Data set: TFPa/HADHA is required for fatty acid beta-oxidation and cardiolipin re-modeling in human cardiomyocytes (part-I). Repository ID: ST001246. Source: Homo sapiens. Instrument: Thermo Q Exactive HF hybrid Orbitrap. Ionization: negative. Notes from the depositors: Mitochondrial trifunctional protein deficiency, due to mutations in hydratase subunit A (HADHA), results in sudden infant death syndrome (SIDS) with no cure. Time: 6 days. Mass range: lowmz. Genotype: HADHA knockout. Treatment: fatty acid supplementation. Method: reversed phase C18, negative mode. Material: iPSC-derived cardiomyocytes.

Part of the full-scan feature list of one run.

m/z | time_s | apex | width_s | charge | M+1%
100.9284 | 753 | 3.0e5 | 4 | - | -
211.2276 | 753 | 1.3e5 | 4 | - | -
228.9807 | 754 | 2.2e5 | 9 | - | -
201.9569 | 754 | 3.2e5 | 10 | - | -
159.9383 | 754 | 2.3e5 | 4 | - | -
117.9179 | 754 | 3.8e5 | 14 | - | -
202.0296 | 754 | 2.3e5 | 7 | - | -
238.9320 | 754 | 1.9e5 | 7 | - | -
435.3312 | 754 | 1.9e5 | 11 | - | -
201.0764 | 754 | 1.6e5 | 2 | - | -
372.9720 | 755 | 1.3e5 | 9 | - | -
212.1284 | 755 | 5.7e5 | 4 | - | -
215.0918 | 755 | 2.6e5 | 27 | - | -
146.9859 | 755 | 2.0e5 | 21 | - | -
198.8637 | 756 | 2.3e5 | 9 | - | -
256.9063 | 756 | 2.3e5 | 9 | - | -
201.9932 | 756 | 2.3e5 | 8 | - | -
577.4153 | 756 | 1.6e5 | 6 | - | -
213.1491 | 756 | 1.5e5 | 4 | - | -
259.9007 | 756 | 4.8e5 | 10 | - | -
100.9515 | 756 | 3.1e5 | 4 | - | -
158.9823 | 757 | 4.1e5 | 10 | - | -
159.0103 | 757 | 4.0e5 | 8 | - | -
161.9126 | 757 | 3.8e5 | 18 | - | -
100.9506 | 757 | 3.0e5 | 12 | - | -
136.8905 | 757 | 4.8e5 | 8 | - | -
185.9105 | 757 | 3.7e5 | 11 | - | -
100.9363 | 757 | 2.7e5 | 13 | - | -
370.0336 | 757 | 1.2e5 | 4 | - | -
201.8585 | 758 | 4.9e5 | 10 | - | -
279.2330 | 758 | 2.2e5 | 4 | - | -
115.0752 | 758 | 2.0e5 | 10 | - | -
118.9230 | 758 | 1.5e5 | 5 | - | -
407.1920 | 758 | 1.4e5 | 2 | - | -
146.0237 | 758 | 1.4e5 | 3 | - | -
199.8506 | 758 | 1.3e5 | 9 | - | -
101.9229 | 758 | 1.2e5 | 11 | - | -
387.9561 | 758 | 5.4e5 | 11 | 1 | 34
286.0363 | 758 | 4.8e5 | 10 | - | -
159.0653 | 758 | 3.7e5 | 32 | - | -
102.9366 | 758 | 3.7e5 | 10 | - | -
197.0480 | 758 | 3.0e5 | 20 | - | -
100.9145 | 758 | 3.0e5 | 10 | - | -
100.9286 | 758 | 2.9e5 | 9 | - | -
285.9999 | 758 | 2.8e5 | 21 | - | -
145.0495 | 758 | 2.5e5 | 3 | - | -
128.0341 | 758 | 2.2e5 | 6 | - | -
245.9836 | 758 | 2.1e5 | 9 | - | -
274.0151 | 758 | 2.0e5 | 6 | - | -
375.1660 | 758 | 1.7e5 | 3 | - | -
260.8991 | 758 | 1.4e5 | 8 | - | -
201.1127 | 758 | 1.4e5 | 4 | - | -
461.3670 | 758 | 1.3e5 | 5 | - | -
185.9618 | 758 | 1.3e5 | 3 | - | -
228.2048 | 758 | 1.2e5 | 9 | - | -
450.0898 | 758 | 1.4e5 | 2 | - | -
202.8569 | 758 | 1.3e5 | 4 | - | -
244.0041 | 758 | 1.3e5 | 8 | - | -
117.9238 | 758 | 1.2e5 | 3 | - | -
244.9530 | 759 | 2.9e5 | 10 | - | -
135.8937 | 759 | 1.7e5 | 7 | - | -
158.9684 | 759 | 3.5e5 | 9 | - | -
212.0590 | 759 | 3.1e5 | 25 | - | -
175.0605 | 759 | 1.3e5 | 5 | - | -
111.0188 | 759 | 1.3e5 | 5 | - | -
217.9338 | 759 | 1.2e5 | 10 | - | -
134.0461 | 760 | 9.9e5 | 4 | - | -
218.9308 | 760 | 3.3e5 | 8 | - | -
398.8989 | 760 | 1.9e5 | 2 | - | -
174.9695 | 760 | 1.7e5 | 9 | - | -
150.8886 | 760 | 1.3e5 | 2 | - | -
241.9583 | 760 | 1.2e5 | 8 | - | -
216.9336 | 761 | 8.6e5 | 9 | - | -
273.9788 | 761 | 7.3e5 | 12 | - | -
272.0961 | 761 | 5.1e5 | 5 | 1 | 22
174.9332 | 761 | 4.6e5 | 4 | - | -
220.0196 | 761 | 3.0e5 | 2 | - | -
121.0283 | 761 | 3.0e5 | 42 | - | -
130.0399 | 761 | 2.8e5 | 5 | - | -
145.0496 | 761 | 2.7e5 | 4 | - | -
158.8913 | 761 | 2.7e5 | 8 | - | -
142.9431 | 761 | 2.5e5 | 7 | - | -
471.0419 | 761 | 2.4e5 | 2 | - | -
113.9250 | 761 | 2.2e5 | 3 | - | -
187.0968 | 761 | 2.0e5 | 7 | - | -
317.1607 | 761 | 1.8e5 | 2 | - | -
255.0726 | 761 | 1.7e5 | 2 | - | -
165.0183 | 761 | 1.5e5 | 2 | - | -
301.9118 | 761 | 1.5e5 | 2 | - | -
256.0830 | 761 | 1.3e5 | 3 | - | -
140.9638 | 761 | 1.3e5 | 5 | - | -
344.1355 | 761 | 5.6e5 | 5 | 1 | 23
595.0481 | 761 | 5.1e5 | 1 | - | -
166.0321 | 761 | 4.3e5 | 5 | - | -
269.0884 | 761 | 4.3e5 | 8 | - | -
256.9735 | 761 | 3.9e5 | 3 | - | -
226.0902 | 761 | 3.5e5 | 30 | - | -
132.9663 | 761 | 3.1e5 | 3 | - | -
298.1300 | 761 | 2.9e5 | 2 | - | -
407.2838 | 761 | 2.5e5 | 2 | - | -
302.0886 | 761 | 2.2e5 | 5 | - | -
132.9223 | 761 | 1.9e5 | 7 | - | -
254.9578 | 761 | 1.8e5 | 2 | - | -
130.9506 | 761 | 1.6e5 | 2 | - | -
222.0168 | 761 | 1.5e5 | 2 | - | -
338.9458 | 761 | 1.3e5 | 9 | - | -
157.0109 | 762 | 8.3e5 | 2 | - | -
142.9951 | 762 | 7.6e5 | 2 | - | -
170.0062 | 762 | 4.0e5 | 2 | - | -
159.9852 | 762 | 2.8e5 | 2 | - | -
155.9905 | 762 | 2.6e5 | 2 | - | -
155.0007 | 762 | 2.0e5 | 3 | - | -
118.9683 | 762 | 1.7e5 | 4 | - | -
171.0267 | 762 | 1.3e5 | 3 | - | -
494.9699 | 762 | 8.9e5 | 1 | - | -
202.9869 | 762 | 6.9e5 | 2 | - | -
240.9784 | 762 | 6.5e5 | 11 | - | -
226.9627 | 762 | 6.1e5 | 3 | - | -
455.0140 | 762 | 5.4e5 | 2 | - | -
334.9505 | 762 | 3.4e5 | 2 | - | -
154.9952 | 762 | 3.0e5 | 3 | - | -
307.0026 | 762 | 2.9e5 | 2 | - | -
390.9695 | 762 | 2.7e5 | 2 | - | -
348.9662 | 762 | 2.6e5 | 1 | - | -
102.9556 | 762 | 2.5e5 | 3 | - | -
308.9663 | 762 | 2.1e5 | 3 | - | -
188.9710 | 762 | 2.0e5 | 2 | - | -
322.9818 | 762 | 1.8e5 | 2 | - | -
387.0266 | 763 | 5.6e5 | 2 | - | -
129.9746 | 763 | 5.0e5 | 2 | - | -
201.0249 | 763 | 3.8e5 | 3 | - | -
384.9724 | 763 | 3.2e5 | 2 | - | -
299.0062 | 763 | 2.9e5 | 2 | - | -
284.9907 | 763 | 2.9e5 | 2 | - | -
109.0395 | 763 | 2.6e5 | 4 | - | -
466.9732 | 763 | 2.4e5 | 2 | - | -
125.0420 | 763 | 2.2e5 | 3 | - | -
480.9905 | 763 | 1.9e5 | 2 | - | -
366.9935 | 763 | 1.6e5 | 2 | - | -
270.9750 | 763 | 1.3e5 | 2 | - | -
142.9741 | 763 | 1.2e5 | 2 | - | -
291.0438 | 763 | 5.2e5 | 2 | - | -
156.9899 | 763 | 5.2e5 | 2 | - | -
220.9599 | 763 | 5.0e5 | 2 | - | -
398.9876 | 763 | 4.3e5 | 2 | - | -
330.9999 | 763 | 3.3e5 | 3 | - | -
305.0595 | 763 | 2.7e5 | 4 | - | -
174.9539 | 763 | 2.7e5 | 2 | - | -
316.9848 | 763 | 2.6e5 | 2 | - | -
356.9144 | 763 | 2.2e5 | 1 | - | -
248.9968 | 763 | 1.8e5 | 2 | - | -
464.9590 | 763 | 1.7e5 | 1 | - | -
382.9559 | 763 | 1.4e5 | 2 | - | -
212.0154 | 764 | 5.6e5 | 3 | - | -
316.1041 | 764 | 4.4e5 | 9 | - | -
166.9929 | 764 | 1.3e5 | 3 | - | -
123.9009 | 764 | 4.0e5 | 3 | - | -
116.9333 | 764 | 1.0e6 | 5 | - | -
119.0239 | 764 | 2.3e5 | 10 | - | -
140.9860 | 764 | 1.5e5 | 5 | - | -
125.8989 | 764 | 1.4e5 | 3 | - | -
200.9447 | 766 | 1.8e5 | 5 | - | -
212.9266 | 766 | 1.6e5 | 5 | - | -
282.9482 | 766 | 1.5e5 | 7 | - | -
134.8935 | 766 | 5.9e5 | 2 | - | -
329.0207 | 767 | 1.4e5 | 8 | - | -
200.8584 | 767 | 4.0e5 | 7 | - | -
411.0239 | 767 | 1.4e5 | 5 | - | -
247.0176 | 767 | 1.4e5 | 5 | - | -
212.0158 | 767 | 6.2e5 | 3 | - | -
143.9903 | 768 | 5.0e5 | 9 | - | -
283.9688 | 769 | 4.3e5 | 10 | 1 | 17
198.8966 | 769 | 2.8e5 | 5 | - | -
200.8924 | 769 | 2.6e5 | 6 | - | -
122.0348 | 771 | 2.0e5 | 18 | - | -
134.8939 | 771 | 9.7e5 | 3 | - | -
212.1338 | 771 | 5.6e5 | 4 | - | -
118.9230 | 771 | 1.4e5 | 11 | - | -
396.9718 | 771 | 1.4e5 | 14 | - | -
143.9903 | 772 | 4.7e5 | 3 | - | -
212.0967 | 773 | 1.5e5 | 12 | - | -
118.0399 | 774 | 4.1e5 | 17 | - | -
212.0155 | 775 | 5.9e5 | 7 | - | -
212.0220 | 776 | 3.3e5 | 4 | - | -
122.0347 | 777 | 1.8e5 | 2 | - | -
212.1336 | 779 | 6.3e5 | 4 | - | -
